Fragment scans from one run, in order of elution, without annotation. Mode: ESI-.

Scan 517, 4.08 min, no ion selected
strong (>30%): 550.5309 564.4755
medium (5-30%): 551.6669 565.3588 673.4174
weak (<5%): 648.5000 651.3333 657.5007

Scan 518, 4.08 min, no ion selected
strong (>30%): 550.5150 555.5833 564.5405
medium (5-30%): 552.5032 565.7418 632.5000 663.4236
weak (<5%): 551.5182 566.6667 578.7500 622.8340 646.8333

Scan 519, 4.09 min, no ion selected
strong (>30%): 550.5002 551.4603 552.6532 564.5101
medium (5-30%): 509.0000 565.5368 566.5000 594.3335 646.6341 665.2825
weak (<5%): 536.6667 563.7500 596.1667 647.6707 648.5000 664.5833 673.5849

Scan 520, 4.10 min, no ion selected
strong (>30%): 550.4733 564.5316
medium (5-30%): 551.5137 565.5228
weak (<5%): 537.6667 657.2719

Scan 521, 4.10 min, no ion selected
strong (>30%): 550.3839 564.3378
medium (5-30%): 513.3333 551.0833 551.6791 553.2935 565.3409 578.7507 591.7500 618.5837 636.8354 647.5833
weak (<5%): 537.3348 593.8333 596.5833 634.7500 646.8138

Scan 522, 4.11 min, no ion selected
strong (>30%): 550.5240 564.3623 565.5059 566.7858
medium (5-30%): 539.3333 551.6000 592.6559 673.1754 688.3052
weak (<5%): 594.8350

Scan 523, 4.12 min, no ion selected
strong (>30%): 564.5135
medium (5-30%): 550.5471 565.3835 646.7512 657.5009
weak (<5%): 551.4552 668.6805

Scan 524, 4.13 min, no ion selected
strong (>30%): 550.4896 564.3984
medium (5-30%): 551.5364 565.3065 681.4198
weak (<5%): 536.4172 647.7500

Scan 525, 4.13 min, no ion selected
strong (>30%): 550.4489 564.4042
medium (5-30%): 537.7507 551.4592 591.2520 621.5850 646.7500 661.5838
weak (<5%): 565.5000 647.6667 648.6667 659.5833

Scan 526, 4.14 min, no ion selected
strong (>30%): 551.4605 564.4581 565.3839
medium (5-30%): 536.6163 550.5462 552.8221 577.4167 622.5854 632.5000 646.7324 650.6675
weak (<5%): 648.5833

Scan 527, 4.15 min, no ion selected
strong (>30%): 550.5468 564.3470
medium (5-30%): 551.4255 565.5091 578.7500 592.6667 646.7512 647.8337 661.6667
weak (<5%): 566.6667

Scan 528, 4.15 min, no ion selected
strong (>30%): 550.5175 564.4553 565.3400
medium (5-30%): 536.5000 551.6273 646.6121 668.6771
weak (<5%): 649.6667 679.1843

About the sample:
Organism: Mus musculus
Mass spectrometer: TSQ Altis
Study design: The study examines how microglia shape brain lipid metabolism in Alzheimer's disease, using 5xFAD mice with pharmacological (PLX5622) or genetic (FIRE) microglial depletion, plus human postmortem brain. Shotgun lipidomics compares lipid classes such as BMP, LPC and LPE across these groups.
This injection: treatment: control diet (OpenStandard Diet); material: cerebrum (brain); sample source: Cerebrum; chromatography: None (Direct infusion)
Study: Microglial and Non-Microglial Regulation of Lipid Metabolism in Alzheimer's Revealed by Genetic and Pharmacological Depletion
